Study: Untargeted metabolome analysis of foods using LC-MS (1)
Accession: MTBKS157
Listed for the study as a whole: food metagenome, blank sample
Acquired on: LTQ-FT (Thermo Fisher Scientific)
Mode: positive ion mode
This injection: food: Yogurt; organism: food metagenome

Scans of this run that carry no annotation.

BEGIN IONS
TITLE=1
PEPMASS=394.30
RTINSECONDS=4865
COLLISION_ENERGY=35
341.380 100
377.250 52
376.370 51
230.067 41
363.127 39
345.155 35
359.405 28
280.261 23
223.112 22
296.320 17
369.456 17
159.084 17
215.159 16
352.966 16
207.059 14
241.081 11
239.272 10
309.330 10
END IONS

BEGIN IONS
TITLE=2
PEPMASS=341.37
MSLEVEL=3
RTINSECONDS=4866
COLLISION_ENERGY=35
323.285 100
188.725 41
233.024 39
148.885 34
120.883 28
239.599 16
285.203 10
229.218 10
273.086 8
156.968 7
259.228 5
END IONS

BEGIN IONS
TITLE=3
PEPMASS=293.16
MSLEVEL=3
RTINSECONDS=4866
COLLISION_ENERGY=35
275.087 100
235.109 81
209.213 49
250.946 48
249.043 28
159.021 19
207.021 18
197.189 16
233.122 16
257.160 16
195.289 14
177.237 13
139.052 12
165.384 11
106.631 10
91.036 8
231.264 8
275.697 7
END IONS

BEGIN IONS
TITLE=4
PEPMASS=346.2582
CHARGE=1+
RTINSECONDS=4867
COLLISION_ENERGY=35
329.108 100
328.039 76
311.076 33
235.077 28
275.263 24
310.182 23
225.242 19
279.183 18
315.237 17
255.279 14
127.073 13
269.211 13
241.014 11
151.016 9
140.971 9
178.956 9
164.913 8
185.205 7
END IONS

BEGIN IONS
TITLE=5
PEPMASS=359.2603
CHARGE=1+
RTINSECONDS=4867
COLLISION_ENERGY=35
341.304 100
251.195 18
265.331 8
247.242 5
END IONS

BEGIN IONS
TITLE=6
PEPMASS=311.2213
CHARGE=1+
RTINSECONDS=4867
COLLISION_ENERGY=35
293.178 100
275.163 17
252.978 9
251.286 4
END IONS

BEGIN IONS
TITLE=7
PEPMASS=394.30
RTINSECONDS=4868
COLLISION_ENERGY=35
341.307 100
376.202 30
377.158 30
327.088 24
345.090 24
301.086 22
153.067 18
336.155 18
271.187 17
285.186 16
337.028 16
155.055 14
315.298 14
280.715 11
375.223 11
334.171 10
262.264 9
351.341 8
END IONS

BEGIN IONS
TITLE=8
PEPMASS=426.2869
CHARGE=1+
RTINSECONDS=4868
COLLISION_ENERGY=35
408.291 100
409.360 48
383.315 30
282.108 18
319.678 17
315.292 17
386.055 16
336.113 16
385.292 15
240.862 12
399.150 10
396.125 10
312.342 9
405.286 9
332.125 8
337.821 7
270.274 7
391.236 6
END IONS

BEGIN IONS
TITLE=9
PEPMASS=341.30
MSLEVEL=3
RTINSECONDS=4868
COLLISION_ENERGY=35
323.337 100
247.256 29
233.235 29
251.154 27
173.002 15
171.230 9
96.824 9
321.191 9
187.105 8
295.484 8
299.201 8
235.436 8
119.064 6
162.971 5
138.471 4
196.789 4
107.163 4
132.965 4
END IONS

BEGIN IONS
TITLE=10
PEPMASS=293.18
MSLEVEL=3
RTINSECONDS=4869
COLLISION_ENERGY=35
275.220 100
251.087 24
235.152 16
239.207 14
197.060 12
233.375 9
209.014 8
163.004 7
179.028 6
211.071 6
237.100 5
217.316 5
154.724 5
223.216 5
181.157 5
167.157 5
98.938 5
247.057 4
END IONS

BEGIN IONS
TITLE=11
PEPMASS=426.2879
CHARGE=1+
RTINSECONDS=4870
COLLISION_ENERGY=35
408.404 100
407.779 76
383.223 50
367.828 21
390.689 20
409.278 15
371.940 14
253.227 13
380.289 12
373.152 11
314.327 9
163.134 9
395.389 8
282.017 8
175.207 8
294.920 7
338.933 7
323.188 7
END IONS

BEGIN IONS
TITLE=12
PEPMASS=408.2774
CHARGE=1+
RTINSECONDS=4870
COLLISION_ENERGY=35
390.152 100
341.396 96
390.824 95
161.145 31
227.108 25
373.089 24
109.097 24
197.207 22
210.967 19
319.994 18
175.168 15
351.270 14
181.075 13
391.714 11
239.261 10
377.218 9
283.232 9
209.240 8
END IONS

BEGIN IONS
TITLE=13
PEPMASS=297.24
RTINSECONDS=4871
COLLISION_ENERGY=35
279.259 100
97.054 6
239.280 6
179.194 5
END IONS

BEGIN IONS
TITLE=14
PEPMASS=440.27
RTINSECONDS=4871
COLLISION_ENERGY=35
422.377 100
430.496 32
391.191 24
254.134 16
353.193 14
295.301 13
424.511 12
339.421 12
183.113 11
147.080 11
387.215 11
369.456 10
257.151 10
162.158 9
394.416 9
338.272 9
281.057 8
131.016 7
END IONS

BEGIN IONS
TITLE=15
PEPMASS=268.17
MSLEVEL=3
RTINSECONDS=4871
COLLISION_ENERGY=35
212.043 100
252.157 7
END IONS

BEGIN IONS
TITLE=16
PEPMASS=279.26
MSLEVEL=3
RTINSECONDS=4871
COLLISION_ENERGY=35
261.329 100
221.110 74
182.910 46
134.998 34
163.219 23
97.083 22
237.125 22
203.293 22
139.191 20
109.119 14
95.026 13
204.153 13
241.182 12
189.037 10
177.333 10
193.122 9
146.992 9
159.154 8
END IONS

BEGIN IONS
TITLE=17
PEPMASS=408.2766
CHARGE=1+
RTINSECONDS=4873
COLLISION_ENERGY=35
390.300 100
341.316 40
358.962 27
372.802 26
227.820 23
257.097 11
199.104 10
213.119 10
377.424 10
364.311 8
217.155 7
255.171 7
176.916 7
391.063 6
330.267 6
362.931 6
134.868 5
231.080 5
END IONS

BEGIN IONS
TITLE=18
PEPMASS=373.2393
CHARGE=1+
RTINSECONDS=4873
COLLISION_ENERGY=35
355.357 100
279.323 48
281.224 22
265.220 14
283.133 12
153.186 6
173.117 6
274.259 6
354.250 5
337.404 5
256.969 5
339.422 5
253.274 5
163.165 5
248.975 4
END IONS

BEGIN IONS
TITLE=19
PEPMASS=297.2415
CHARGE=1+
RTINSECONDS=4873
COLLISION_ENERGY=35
279.183 100
239.211 6
221.232 5
END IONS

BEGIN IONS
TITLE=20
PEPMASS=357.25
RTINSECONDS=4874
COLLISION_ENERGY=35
339.419 100
338.776 45
321.374 9
311.212 5
END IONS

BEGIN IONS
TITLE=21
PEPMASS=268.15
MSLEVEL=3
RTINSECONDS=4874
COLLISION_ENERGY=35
212.160 100
252.182 9
END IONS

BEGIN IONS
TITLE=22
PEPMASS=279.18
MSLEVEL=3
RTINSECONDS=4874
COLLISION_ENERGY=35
261.286 100
221.099 53
183.042 18
203.311 15
135.126 14
95.056 13
235.247 12
237.055 10
195.107 9
98.925 8
92.818 8
219.100 8
243.253 7
165.016 7
109.005 7
168.979 7
100.654 6
153.158 6
END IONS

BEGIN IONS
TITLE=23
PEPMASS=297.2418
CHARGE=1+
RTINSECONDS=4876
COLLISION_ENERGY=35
279.163 100
261.231 9
237.197 7
211.042 5
288.141 5
END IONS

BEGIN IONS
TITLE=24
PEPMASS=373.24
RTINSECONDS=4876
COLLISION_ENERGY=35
355.273 100
279.166 40
281.245 22
265.308 13
363.816 12
356.313 11
337.207 10
211.174 9
174.948 8
183.164 7
142.973 7
131.167 6
283.284 5
187.095 5
263.276 5
309.857 5
331.332 4
269.220 4
END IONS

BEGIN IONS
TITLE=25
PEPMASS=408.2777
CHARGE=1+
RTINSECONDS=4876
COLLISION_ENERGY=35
390.131 100
390.869 98
341.391 73
257.284 61
359.123 56
323.239 35
372.137 32
283.265 29
147.152 16
145.021 13
239.201 13
275.825 12
175.090 11
159.013 11
327.404 11
271.164 10
301.121 10
343.052 9
END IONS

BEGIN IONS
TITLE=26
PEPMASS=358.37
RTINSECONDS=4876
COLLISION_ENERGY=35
340.405 100
327.204 4
END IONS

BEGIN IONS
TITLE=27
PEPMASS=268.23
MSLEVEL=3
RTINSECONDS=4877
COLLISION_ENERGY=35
212.088 100
252.143 5
END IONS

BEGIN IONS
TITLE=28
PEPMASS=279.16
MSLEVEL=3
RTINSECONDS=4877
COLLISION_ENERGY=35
221.143 100
261.307 87
243.429 53
237.102 37
119.051 31
235.353 29
149.093 22
183.085 20
99.233 16
146.959 15
203.373 15
135.033 14
111.163 12
173.248 11
168.955 10
250.734 10
152.922 10
108.966 9
END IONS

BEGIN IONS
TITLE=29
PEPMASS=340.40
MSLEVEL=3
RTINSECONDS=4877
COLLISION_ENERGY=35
322.240 100
312.460 20
101.954 20
296.379 7
245.109 7
323.606 7
297.465 7
278.961 6
272.164 5
246.041 5
205.996 5
240.274 4
END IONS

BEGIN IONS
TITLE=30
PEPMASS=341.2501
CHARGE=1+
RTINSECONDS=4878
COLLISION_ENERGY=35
323.243 100
END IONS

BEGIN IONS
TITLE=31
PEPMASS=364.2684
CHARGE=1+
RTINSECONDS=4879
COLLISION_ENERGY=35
347.119 100
346.077 51
305.291 40
354.979 20
355.934 18
127.034 16
304.375 10
334.312 9
131.072 9
136.985 9
323.148 8
237.033 7
139.164 6
119.094 6
318.303 6
277.077 6
158.970 5
201.212 5
END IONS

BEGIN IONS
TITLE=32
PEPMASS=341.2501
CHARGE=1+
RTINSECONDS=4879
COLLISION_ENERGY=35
325.233 100
307.353 5
END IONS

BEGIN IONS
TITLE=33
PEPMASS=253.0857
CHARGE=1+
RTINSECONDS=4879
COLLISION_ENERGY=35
151.070 100
235.164 93
217.116 25
211.184 23
237.994 20
225.160 18
182.884 15
129.003 14
175.133 13
135.094 13
189.206 12
137.146 11
210.078 10
139.051 8
209.268 6
113.049 6
152.047 6
167.168 5
END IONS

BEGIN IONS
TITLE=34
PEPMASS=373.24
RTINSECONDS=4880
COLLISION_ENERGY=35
355.265 100
279.320 37
281.315 34
265.294 16
328.315 14
187.016 10
169.168 9
242.948 8
287.333 7
339.358 6
233.178 6
337.361 6
211.197 5
296.050 5
341.408 5
327.137 5
200.970 4
135.037 4
END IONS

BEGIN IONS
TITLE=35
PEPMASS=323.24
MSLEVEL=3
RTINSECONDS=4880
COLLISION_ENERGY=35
305.365 100
247.376 51
245.261 30
183.067 21
295.326 16
109.135 15
267.264 14
197.139 14
205.179 12
168.885 12
132.929 11
185.157 10
163.122 10
121.082 9
181.160 8
158.936 8
237.196 8
94.830 7
END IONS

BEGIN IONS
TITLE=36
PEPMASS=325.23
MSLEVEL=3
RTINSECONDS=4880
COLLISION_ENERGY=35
307.225 100
247.265 26
184.979 10
171.093 10
163.113 7
279.199 6
248.837 4
183.057 4
194.897 4
225.204 4
END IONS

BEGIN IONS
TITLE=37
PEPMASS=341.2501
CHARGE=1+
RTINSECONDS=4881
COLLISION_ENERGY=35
323.304 100
305.283 4
END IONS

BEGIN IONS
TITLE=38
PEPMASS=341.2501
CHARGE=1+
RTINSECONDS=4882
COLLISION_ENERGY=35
325.331 100
307.314 8
END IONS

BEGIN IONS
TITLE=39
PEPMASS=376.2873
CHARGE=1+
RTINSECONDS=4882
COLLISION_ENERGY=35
341.260 100
359.153 52
327.199 45
366.821 22
358.153 22
334.986 17
182.920 13
152.854 13
305.278 11
291.150 11
212.900 8
166.905 7
254.776 6
288.304 6
241.239 6
269.086 5
165.097 5
256.100 5
END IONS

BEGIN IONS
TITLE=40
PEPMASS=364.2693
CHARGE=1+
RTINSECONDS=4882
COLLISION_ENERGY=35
346.276 100
347.325 82
275.053 16
123.056 15
328.653 14
201.256 12
153.126 12
318.167 11
202.991 10
207.177 10
211.096 10
321.309 9
125.037 9
135.090 8
245.070 8
236.909 7
137.095 6
197.009 5
END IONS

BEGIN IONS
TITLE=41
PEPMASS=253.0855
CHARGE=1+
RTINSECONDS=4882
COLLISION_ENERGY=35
150.960 100
235.203 97
216.996 17
224.829 16
183.050 16
195.153 12
93.131 12
135.173 10
128.960 9
238.191 9
206.842 9
110.979 8
107.034 7
197.250 7
203.205 6
104.930 4
END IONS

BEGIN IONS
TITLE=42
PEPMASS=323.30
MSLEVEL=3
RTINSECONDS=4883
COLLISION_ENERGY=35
305.268 100
247.282 56
245.294 33
197.151 21
287.230 21
135.107 15
183.009 15
128.967 13
120.987 12
169.012 12
171.217 10
281.367 8
277.191 8
154.822 8
279.216 7
241.189 6
147.004 6
295.304 6
END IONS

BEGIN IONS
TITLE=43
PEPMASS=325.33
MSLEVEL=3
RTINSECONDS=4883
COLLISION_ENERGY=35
307.309 100
247.264 25
171.047 9
185.059 8
130.963 6
183.004 6
154.839 5
151.169 5
156.812 5
159.081 4
END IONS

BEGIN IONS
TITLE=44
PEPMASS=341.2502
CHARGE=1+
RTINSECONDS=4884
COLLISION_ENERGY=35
323.260 100
247.187 4
END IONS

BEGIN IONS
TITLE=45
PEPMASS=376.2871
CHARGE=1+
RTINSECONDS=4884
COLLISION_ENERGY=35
341.311 100
359.056 79
358.347 48
327.203 35
345.149 15
330.133 13
346.303 12
281.110 11
265.039 8
305.247 8
272.269 8
195.133 7
332.400 7
141.032 7
295.307 7
267.217 6
263.325 6
291.145 5
END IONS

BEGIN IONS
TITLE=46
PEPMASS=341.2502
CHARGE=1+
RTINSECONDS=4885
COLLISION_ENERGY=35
325.215 100
307.254 5
END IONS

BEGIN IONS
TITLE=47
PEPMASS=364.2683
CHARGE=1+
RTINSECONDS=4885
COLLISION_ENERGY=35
347.214 100
305.086 59
346.216 50
221.232 19
218.263 15
331.003 14
333.059 12
131.142 11
315.052 10
277.244 10
335.116 10
145.122 10
188.148 10
120.967 9
133.032 8
319.864 7
318.182 7
167.033 7
END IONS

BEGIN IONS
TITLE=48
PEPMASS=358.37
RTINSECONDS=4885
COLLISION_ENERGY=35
327.005 100
323.349 69
312.390 51
326.338 43
106.035 35
295.216 33
268.142 31
334.809 29
286.313 27
218.270 21
264.326 20
313.332 17
328.067 17
308.890 16
302.214 16
137.124 14
179.019 12
287.990 11
END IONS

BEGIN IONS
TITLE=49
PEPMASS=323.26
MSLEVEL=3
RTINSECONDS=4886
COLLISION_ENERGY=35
305.244 100
247.152 45
287.332 25
120.929 24
187.070 23
197.410 20
225.359 19
169.073 18
135.103 16
245.275 15
229.053 14
149.172 12
175.091 12
183.004 12
179.072 10
307.501 8
279.292 7
285.279 7
END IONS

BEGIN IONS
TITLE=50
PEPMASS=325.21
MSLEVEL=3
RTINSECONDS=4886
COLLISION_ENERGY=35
307.280 100
247.182 22
169.123 8
207.137 7
171.124 6
185.223 6
193.314 4
END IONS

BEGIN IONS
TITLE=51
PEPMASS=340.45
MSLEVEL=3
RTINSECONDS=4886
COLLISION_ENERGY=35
322.447 100
312.319 45
101.966 32
245.398 20
256.092 16
169.136 15
294.364 10
183.358 9
281.513 9
325.313 7
323.487 7
170.012 6
246.276 5
201.202 4
END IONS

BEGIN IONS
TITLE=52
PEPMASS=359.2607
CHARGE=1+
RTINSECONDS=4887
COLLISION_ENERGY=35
341.423 100
251.251 16
265.289 6
END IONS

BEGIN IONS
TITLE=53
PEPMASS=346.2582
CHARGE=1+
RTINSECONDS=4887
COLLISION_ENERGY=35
329.306 100
327.350 92
315.222 66
297.206 61
275.245 41
195.067 40
113.042 35
284.123 31
183.186 30
217.047 29
173.029 28
305.232 27
171.179 27
193.185 25
209.150 24
252.994 24
235.263 23
140.975 23
END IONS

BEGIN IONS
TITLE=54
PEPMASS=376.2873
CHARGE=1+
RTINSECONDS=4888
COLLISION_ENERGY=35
359.101 100
357.734 21
340.819 19
345.049 17
346.321 17
326.905 9
157.021 6
168.926 6
119.044 6
302.248 5
END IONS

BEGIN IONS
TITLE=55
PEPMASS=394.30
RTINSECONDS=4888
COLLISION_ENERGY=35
376.166 100
341.346 81
377.331 56
337.365 38
348.657 22
142.930 22
135.068 19
324.781 19
257.157 18
382.858 18
203.135 15
335.182 15
332.074 12
271.202 12
329.823 11
366.749 10
287.146 9
344.954 7
END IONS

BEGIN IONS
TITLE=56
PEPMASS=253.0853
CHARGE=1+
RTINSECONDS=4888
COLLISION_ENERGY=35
235.242 100
150.945 61
225.210 34
217.084 15
226.266 12
244.163 12
211.071 8
194.152 7
111.084 6
154.888 6
189.009 5
183.083 4
END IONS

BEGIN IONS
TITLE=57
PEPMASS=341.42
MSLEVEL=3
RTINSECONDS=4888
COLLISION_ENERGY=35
323.321 100
233.185 38
251.296 25
132.977 16
230.881 15
106.842 13
199.161 10
247.356 9
287.461 9
295.046 9
245.506 8
159.174 7
273.308 7
263.509 7
165.138 6
174.926 6
121.090 6
185.217 5
END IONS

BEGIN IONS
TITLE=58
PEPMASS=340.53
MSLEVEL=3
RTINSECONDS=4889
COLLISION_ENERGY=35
251.572 100
297.393 69
236.341 69
149.154 48
102.228 43
296.131 34
323.466 30
265.168 18
257.336 18
173.215 18
END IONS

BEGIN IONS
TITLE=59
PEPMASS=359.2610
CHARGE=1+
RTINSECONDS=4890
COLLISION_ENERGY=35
341.377 100
265.280 9
323.215 6
315.247 4
END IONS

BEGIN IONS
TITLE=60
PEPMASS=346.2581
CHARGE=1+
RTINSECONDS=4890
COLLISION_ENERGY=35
329.222 100
328.135 91
310.055 77
311.178 69
235.255 55
297.262 39
293.160 33
314.895 31
304.783 25
227.162 23
193.017 22
253.182 20
182.886 19
209.051 19
197.158 17
275.206 17
211.070 15
146.875 15
END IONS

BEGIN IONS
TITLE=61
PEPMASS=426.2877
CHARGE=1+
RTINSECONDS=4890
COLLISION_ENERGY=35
408.029 100
407.399 37
367.171 26
233.177 19
398.225 17
337.197 12
271.316 9
339.176 7
409.422 7
370.358 6
391.166 6
326.721 6
210.117 6
297.153 5
177.028 4
END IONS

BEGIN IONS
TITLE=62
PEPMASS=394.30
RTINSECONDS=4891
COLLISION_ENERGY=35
376.149 100
341.303 85
353.164 74
358.793 72
271.239 71
377.103 52
327.008 29
296.804 27
350.982 21
243.070 18
148.003 14
317.098 14
257.013 13
215.155 12
344.908 12
201.071 12
282.910 11
336.282 9
END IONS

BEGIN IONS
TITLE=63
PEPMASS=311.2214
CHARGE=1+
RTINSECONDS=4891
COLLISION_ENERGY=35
293.153 100
275.250 15
253.197 6
264.988 4
302.170 4
END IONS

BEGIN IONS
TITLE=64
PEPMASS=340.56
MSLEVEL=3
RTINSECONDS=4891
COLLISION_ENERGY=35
323.430 100
251.429 47
322.505 30
321.898 27
227.220 26
299.392 20
135.040 14
312.712 14
245.068 13
172.960 11
297.927 11
296.783 10
232.889 9
102.252 7
174.888 6
155.337 6
153.089 5
107.129 5
END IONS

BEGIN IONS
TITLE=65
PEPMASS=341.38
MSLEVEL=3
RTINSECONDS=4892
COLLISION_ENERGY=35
323.225 100
263.427 26
101.998 23
118.976 20
297.265 15
135.316 15
233.248 13
291.611 10
END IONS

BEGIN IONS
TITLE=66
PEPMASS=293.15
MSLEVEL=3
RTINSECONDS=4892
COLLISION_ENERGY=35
275.207 100
161.065 32
250.875 31
247.177 28
123.073 28
219.365 26
235.336 23
233.313 21
153.209 20
193.136 19
140.577 18
109.163 17
249.313 17
223.114 13
149.182 12
187.198 11
94.916 10
165.235 9
END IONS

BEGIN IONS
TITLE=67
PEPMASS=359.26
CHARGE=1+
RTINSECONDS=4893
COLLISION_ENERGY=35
341.357 100
251.216 18
END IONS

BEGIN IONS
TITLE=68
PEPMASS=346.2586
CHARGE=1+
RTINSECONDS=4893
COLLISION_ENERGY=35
328.115 100
329.366 67
251.194 48
310.140 42
328.742 42
205.112 29
315.194 29
193.207 26
179.001 23
279.306 22
310.793 21
249.206 19
199.181 19
237.165 17
253.302 17
297.098 16
303.870 15
217.027 14
END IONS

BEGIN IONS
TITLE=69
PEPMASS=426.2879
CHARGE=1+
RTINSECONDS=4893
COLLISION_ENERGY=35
408.419 100
391.010 85
409.356 66
406.235 46
245.033 37
411.189 33
378.886 31
204.909 29
271.266 23
308.133 19
256.180 18
356.738 15
299.122 15
372.805 15
339.655 13
170.932 13
352.042 13
131.144 10
END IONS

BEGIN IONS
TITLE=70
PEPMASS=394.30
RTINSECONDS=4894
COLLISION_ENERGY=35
363.177 100
376.350 95
379.320 47
320.877 46
185.887 35
296.169 31
344.894 28
353.120 21
266.306 19
157.049 17
138.968 15
207.951 12
291.231 11
137.044 11
234.122 10
207.135 8
211.040 7
271.141 6
END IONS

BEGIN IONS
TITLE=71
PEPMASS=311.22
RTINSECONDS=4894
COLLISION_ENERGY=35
293.264 100
275.294 8
302.120 5
194.935 4
END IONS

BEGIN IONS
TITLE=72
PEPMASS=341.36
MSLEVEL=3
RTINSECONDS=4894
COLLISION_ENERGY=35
323.253 100
150.828 30
233.083 20
247.162 18
211.301 14
132.766 14
251.317 14
154.194 13
205.041 13
146.893 12
135.163 10
121.010 9
277.534 8
217.394 8
149.046 6
297.524 6
283.166 6
151.515 6
END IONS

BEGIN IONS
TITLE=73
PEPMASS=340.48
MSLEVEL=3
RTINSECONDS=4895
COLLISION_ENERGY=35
101.984 100
323.286 94
251.228 55
266.685 46
247.349 41
296.209 32
322.453 30
149.386 23
243.074 20
135.132 18
103.146 17
130.820 15
271.203 13
312.529 9
156.966 8
173.081 7
END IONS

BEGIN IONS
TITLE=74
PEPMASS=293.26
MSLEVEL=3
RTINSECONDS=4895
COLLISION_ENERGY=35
275.252 100
251.231 61
209.150 36
235.427 27
205.327 19
163.217 15
217.034 15
229.127 15
197.416 11
181.259 11
157.158 10
167.377 9
169.308 8
152.924 8
94.905 7
149.324 7
161.337 7
121.032 7
END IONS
